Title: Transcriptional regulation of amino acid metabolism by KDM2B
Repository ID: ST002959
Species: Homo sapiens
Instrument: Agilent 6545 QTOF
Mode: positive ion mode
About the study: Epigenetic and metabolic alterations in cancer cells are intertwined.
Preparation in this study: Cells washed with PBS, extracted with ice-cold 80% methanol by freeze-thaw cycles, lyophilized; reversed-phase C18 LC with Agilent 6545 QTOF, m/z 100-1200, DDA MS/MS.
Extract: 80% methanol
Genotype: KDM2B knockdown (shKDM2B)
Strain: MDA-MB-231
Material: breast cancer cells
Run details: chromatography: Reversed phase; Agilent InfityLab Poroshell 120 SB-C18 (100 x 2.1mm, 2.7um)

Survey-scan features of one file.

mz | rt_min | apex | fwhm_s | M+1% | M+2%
229.179 | 13.22 | 1.4e5 | 8 | - | -
706.440 | 13.23 | 8.2e5 | 4 | 86 | -
302.232 | 13.23 | 4.6e5 | 6 | 14 | -
267.267 | 13.23 | 1.7e5 | 27 | - | -
191.154 | 13.23 | 1.5e5 | 46 | - | -
177.127 | 13.24 | 3.9e5 | 5 | - | -
212.183 | 13.24 | 3.0e5 | 7 | - | -
266.138 | 13.24 | 1.7e5 | 4 | - | -
135.080 | 13.25 | 3.2e5 | 6 | - | -
304.211 | 13.25 | 2.3e5 | 7 | - | -
104.107 | 13.25 | 2.0e5 | 12 | - | -
332.203 | 13.25 | 1.9e5 | 7 | - | -
239.163 | 13.25 | 1.7e5 | 13 | - | -
442.336 | 13.25 | 1.6e5 | 9 | - | -
219.159 | 13.26 | 1.2e6 | 5 | 10 | -
236.185 | 13.26 | 7.5e5 | 4 | - | -
264.216 | 13.26 | 3.4e5 | 4 | - | -
173.153 | 13.26 | 1.6e5 | 5 | - | -
195.138 | 13.28 | 5.1e5 | 5 | 11 | -
213.148 | 13.28 | 3.0e5 | 17 | - | -
230.174 | 13.28 | 2.5e5 | 9 | - | -
167.143 | 13.28 | 2.2e5 | 8 | - | -
227.164 | 13.28 | 1.9e5 | 6 | - | -
335.090 | 13.29 | 7.6e5 | 4 | 24 | -
309.180 | 13.29 | 2.0e5 | 5 | - | -
163.132 | 13.29 | 1.9e5 | 18 | - | -
248.185 | 13.30 | 1.4e6 | 5 | 10 | -
259.190 | 13.30 | 1.3e6 | 5 | 15 | -
231.158 | 13.30 | 6.7e5 | 5 | - | -
245.174 | 13.30 | 6.0e5 | 3 | - | -
217.143 | 13.30 | 2.5e5 | 6 | - | -
253.141 | 13.30 | 1.7e5 | 6 | - | -
234.170 | 13.30 | 1.6e5 | 10 | - | -
276.216 | 13.30 | 1.5e5 | 8 | - | -
343.187 | 13.31 | 6.4e5 | 4 | 19 | -
321.273 | 13.32 | 1.9e5 | 5 | - | -
269.210 | 13.32 | 1.8e5 | 13 | - | -
242.211 | 13.33 | 3.4e5 | 4 | - | -
131.010 | 13.33 | 1.9e5 | 143 | - | -
251.200 | 13.33 | 1.4e5 | 21 | - | -
350.101 | 13.35 | 1.1e6 | 4 | 23 | -
327.007 | 13.35 | 1.1e6 | 8 | 9 | 89
289.248 | 13.35 | 8.9e5 | 10 | 18 | -
165.127 | 13.35 | 5.4e5 | 6 | - | -
245.193 | 13.35 | 4.9e5 | 6 | - | -
372.064 | 13.35 | 3.3e5 | 7 | 17 | 100
331.001 | 13.35 | 3.1e5 | 8 | - | -
320.206 | 13.35 | 2.6e5 | 12 | - | -
212.164 | 13.35 | 2.3e5 | 4 | - | -
303.179 | 13.35 | 1.9e5 | 5 | - | -
287.221 | 13.35 | 1.9e5 | 24 | - | -
442.206 | 13.36 | 1.8e5 | 5 | 24 | -
258.100 | 13.37 | 4.4e5 | 25 | - | -
167.022 | 13.37 | 2.7e5 | 16 | - | -
262.201 | 13.37 | 2.5e5 | 6 | - | -
427.267 | 13.38 | 1.4e6 | 4 | 45 | -
853.526 | 13.38 | 6.0e5 | 4 | 43 | 12
313.178 | 13.38 | 2.2e5 | 4 | - | -
331.189 | 13.38 | 1.6e5 | 4 | - | -
227.211 | 13.38 | 1.6e5 | 15 | - | -
113.060 | 13.38 | 1.5e5 | 313 | - | -
841.481 | 13.39 | 7.7e5 | 4 | 44 | 41
237.079 | 13.39 | 4.1e5 | 24 | - | -
225.060 | 13.39 | 3.6e5 | 25 | - | -
206.190 | 13.39 | 2.3e5 | 4 | - | -
314.304 | 13.41 | 7.6e5 | 4 | - | -
315.307 | 13.41 | 2.8e5 | 10 | - | -
246.169 | 13.41 | 2.7e5 | 6 | - | -
229.143 | 13.41 | 2.6e5 | 5 | - | -
274.201 | 13.41 | 2.0e5 | 7 | - | -
355.174 | 13.41 | 1.9e5 | 4 | - | -
286.131 | 13.41 | 1.9e5 | 14 | - | -
224.062 | 13.42 | 4.9e5 | 25 | - | -
163.111 | 13.42 | 2.7e5 | 5 | - | -
233.174 | 13.43 | 2.3e5 | 4 | - | -
153.127 | 13.45 | 6.6e5 | 5 | 11 | -
188.164 | 13.45 | 3.1e5 | 5 | - | -
167.143 | 13.46 | 2.0e5 | 7 | - | -
104.075 | 13.46 | 1.8e5 | 8 | - | -
785.489 | 13.46 | 1.4e5 | 5 | 100 | -
236.073 | 13.48 | 3.6e5 | 19 | - | -
925.584 | 13.48 | 1.9e5 | 6 | 56 | -
378.211 | 13.48 | 1.8e5 | 4 | - | -
242.211 | 13.49 | 5.3e5 | 5 | - | -
240.195 | 13.49 | 3.1e5 | 5 | - | -
143.106 | 13.49 | 1.4e5 | 134 | - | -
277.179 | 13.50 | 2.1e5 | 6 | - | -
223.169 | 13.50 | 1.7e5 | 56 | - | -
232.190 | 13.52 | 3.1e5 | 15 | - | -
235.132 | 13.52 | 2.9e5 | 4 | - | -
463.294 | 13.54 | 4.8e5 | 8 | 50 | -
310.200 | 13.54 | 2.5e5 | 6 | - | -
286.201 | 13.54 | 1.9e5 | 5 | - | -
151.148 | 13.54 | 1.7e5 | 11 | - | -
425.268 | 13.54 | 1.4e5 | 4 | 41 | -
134.996 | 13.55 | 3.3e5 | 37 | - | -
217.122 | 13.56 | 1.4e6 | 8 | 15 | -
219.137 | 13.56 | 8.7e5 | 6 | 15 | -
236.164 | 13.56 | 7.5e5 | 4 | - | -
264.195 | 13.56 | 2.9e5 | 4 | - | -
